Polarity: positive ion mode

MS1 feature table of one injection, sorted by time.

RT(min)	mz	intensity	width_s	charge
14.24	550.518	3.2e1	4	-
14.24	554.526	2.0e1	3	-
14.25	195.995	3.0e1	3	-
14.25	113.968	1.9e1	4	-
14.27	622.567	2.1e1	5	-
14.27	599.402	1.6e1	6	-
14.27	600.376	1.1e1	3	-
14.27	616.395	2.2e1	3	-
14.29	140.995	6.7e1	7	-
14.29	548.501	3.4e1	3	-
14.29	651.649	6.1e0	7	-
14.30	480.454	3.1e1	7	-
14.35	101.511	1.2e1	6	-
14.36	454.438	2.4e1	8	-
14.38	100.011	2.2e1	4	-
14.38	490.503	1.7e1	4	-
14.38	648.633	1.8e1	6	-
14.38	636.665	1.7e1	5	-
14.38	575.390	1.3e1	5	-
14.39	110.519	1.0e1	3	-
14.40	512.519	2.1e1	6	-
14.41	157.005	1.3e1	4	-
14.42	506.463	3.1e1	3	-
14.42	549.508	1.1e1	6	-
14.43	110.018	5.0e1	2	-
14.43	622.623	1.9e1	6	-
14.43	579.566	1.6e1	4	-
14.43	688.680	1.2e1	6	-
14.46	615.571	9.1e0	3	-
14.47	636.591	1.5e1	6	-
14.48	110.021	5.9e1	11	-
14.49	143.966	8.1e1	5	-
14.49	538.533	3.3e1	5	-
14.49	142.987	2.7e1	3	-
14.49	138.966	1.0e1	6	-
14.49	113.018	5.4e1	8	-
14.49	165.992	1.7e1	5	-
14.50	114.017	2.2e1	4	-
14.50	595.623	1.6e1	5	-
14.51	592.587	4.6e1	4	-
14.53	243.890	3.0e1	4	-
14.53	165.984	1.6e1	6	-
14.53	610.681	1.5e1	5	-
14.54	140.998	6.5e1	18	-
14.54	561.515	1.5e1	6	-
14.54	676.688	1.2e1	5	-
14.54	658.634	2.0e1	4	-
14.55	588.537	3.0e1	5	-
14.57	566.564	4.8e1	6	-
14.57	523.478	1.7e1	5	-
14.58	616.565	2.5e1	5	-
14.58	569.563	1.4e1	5	-
14.58	438.414	1.1e1	5	-
14.58	642.589	1.1e1	5	-
14.59	467.452	1.8e1	4	-
14.59	521.470	1.6e1	4	-
14.60	112.521	5.3e1	11	-
14.60	144.988	4.3e1	7	-
14.60	630.661	2.1e1	5	-
14.60	558.516	1.8e1	6	-
14.62	634.627	3.4e1	5	-
14.63	113.018	5.2e1	8	-
14.63	284.912	4.7e1	6	-
14.63	603.539	1.9e1	6	-
14.64	592.550	2.7e1	3	-
14.64	661.614	1.1e1	5	-
14.65	101.069	4.9e1	4	-
14.65	651.619	1.1e1	5	-
14.65	628.517	1.5e1	3	-
14.66	508.491	5.3e1	5	-
14.66	478.413	2.0e1	4	-
14.67	139.991	6.9e1	3	-
14.67	154.975	2.5e1	4	-
14.67	639.646	1.2e1	4	-
14.68	637.307	6.1e1	5	-
14.68	499.516	1.5e1	8	-
14.69	101.013	1.0e1	4	-
14.70	494.479	6.3e1	4	-
14.70	546.530	4.1e1	4	-
14.70	623.606	1.5e1	3	-
14.71	139.987	6.3e1	4	-
14.71	509.497	2.8e1	7	-
14.71	585.432	1.0e1	4	-
14.72	592.577	5.4e1	4	-
14.72	622.631	3.6e1	4	-
14.73	245.891	2.2e1	4	-
14.73	442.445	1.6e1	5	-
14.73	700.643	9.6e0	4	-
14.75	546.505	4.9e1	5	-
14.75	604.579	4.2e1	6	-
14.76	533.483	2.5e1	7	-
14.76	471.472	9.3e0	3	-
14.77	100.508	7.1e1	2	-
14.77	115.965	1.3e1	4	-
14.78	158.969	2.8e1	6	-
14.78	452.437	2.4e1	3	-
14.78	673.677	1.5e1	5	-
14.80	110.020	5.7e1	10	-
14.80	560.568	3.3e1	4	-
14.81	101.071	5.9e1	8	-
14.81	492.447	3.9e1	4	-
14.81	530.464	3.4e1	6	-
14.81	676.627	2.2e1	4	-
14.82	540.537	5.5e1	4	-
14.82	604.570	5.1e1	4	-
14.82	565.539	2.6e1	5	-
14.83	520.485	6.6e1	5	-
14.83	224.990	2.9e1	3	-
14.83	637.622	2.7e1	4	-
14.84	618.602	4.7e1	4	-
14.84	648.661	4.1e1	6	-
14.84	576.583	4.1e1	5	-
14.84	478.433	2.6e1	5	-
14.84	100.013	2.3e1	4	-
14.84	533.550	1.1e1	5	-
14.85	522.507	6.7e1	7	-
14.85	546.485	4.2e1	3	-
14.85	144.972	2.8e1	4	-
14.86	520.493	7.4e1	5	-
14.86	672.622	2.2e1	4	-
14.86	659.652	1.2e1	4	-
14.87	532.476	5.9e1	4	-
14.87	284.917	6.3e1	5	-
14.89	524.516	8.5e1	5	-
14.89	563.530	3.2e1	3	-
14.89	456.427	2.7e1	4	-
14.89	226.004	1.4e1	4	-
14.90	471.476	2.0e1	6	-
14.90	631.597	1.9e1	3	-
14.92	100.018	2.9e1	3	-
14.92	605.595	2.6e1	5	-
14.92	595.658	1.8e1	3	-
14.92	594.584	6.4e1	3	-
14.92	554.564	4.9e1	3	-
14.92	592.552	3.8e1	5	-
14.92	616.565	3.4e1	3	-
14.92	549.518	3.2e1	6	-
14.92	113.972	2.2e1	7	-
14.92	690.636	1.2e1	4	-
14.94	482.473	6.9e1	4	-
14.94	566.548	6.4e1	5	-
14.94	243.888	5.9e1	4	-
14.94	648.637	4.4e1	4	-
14.94	602.559	4.3e1	5	-
14.94	481.453	2.6e1	7	-
14.94	675.619	1.2e1	5	-
14.95	535.501	4.5e1	4	-
14.95	507.474	3.1e1	7	-
14.95	464.425	2.2e1	3	-
14.95	156.990	2.0e1	5	-
14.96	539.542	2.8e1	4	-
14.97	526.520	4.6e1	5	-
14.97	158.960	3.0e1	5	-
14.98	548.515	7.8e1	6	-
14.98	564.539	7.8e1	4	-
14.98	146.996	2.8e1	4	-
14.98	114.011	2.2e1	4	-
14.98	508.494	8.7e1	5	-
14.98	677.661	2.6e1	6	-
14.99	566.571	8.4e1	4	-
14.99	313.905	2.9e1	5	-
15.00	608.610	7.1e1	7	-
15.00	145.957	5.1e1	4	-
15.00	452.406	1.9e1	5	-
15.01	496.496	8.1e1	6	-
15.01	648.647	6.5e1	4	-
15.01	574.539	5.5e1	4	-
15.01	101.509	3.4e1	4	-
15.01	656.577	2.5e1	6	-
15.01	702.671	2.4e1	4	-
15.01	519.470	2.3e1	4	-
15.02	532.489	7.3e1	8	-
15.02	521.485	4.5e1	5	-
15.02	286.906	3.0e1	6	-
15.02	688.672	2.5e1	4	-
15.03	546.503	7.7e1	5	-
15.03	224.994	4.9e1	4	-
15.03	508.484	8.3e1	4	-
15.03	498.507	5.4e1	3	-
15.03	600.581	3.4e1	4	-
15.03	595.642	2.5e1	5	-
15.03	692.675	2.0e1	7	-
15.04	103.954	1.5e1	8	-
15.05	551.538	4.9e1	6	-
15.05	553.546	3.5e1	3	-
15.05	113.962	3.2e1	4	-
15.05	102.508	1.3e1	9	-
15.06	554.555	7.8e1	4	-
15.07	682.713	1.3e1	4	-
15.09	632.615	6.6e1	5	-
15.09	145.957	5.5e1	3	-
15.09	506.467	6.1e1	5	-
15.09	602.558	6.0e1	3	-
15.09	586.501	3.2e1	6	-
15.10	594.583	8.5e1	5	-
15.10	588.539	5.9e1	5	-
15.10	101.014	3.1e1	5	-
15.10	712.690	2.0e1	6	-
15.10	102.088	1.4e1	6	-
15.11	608.605	7.7e1	3	-
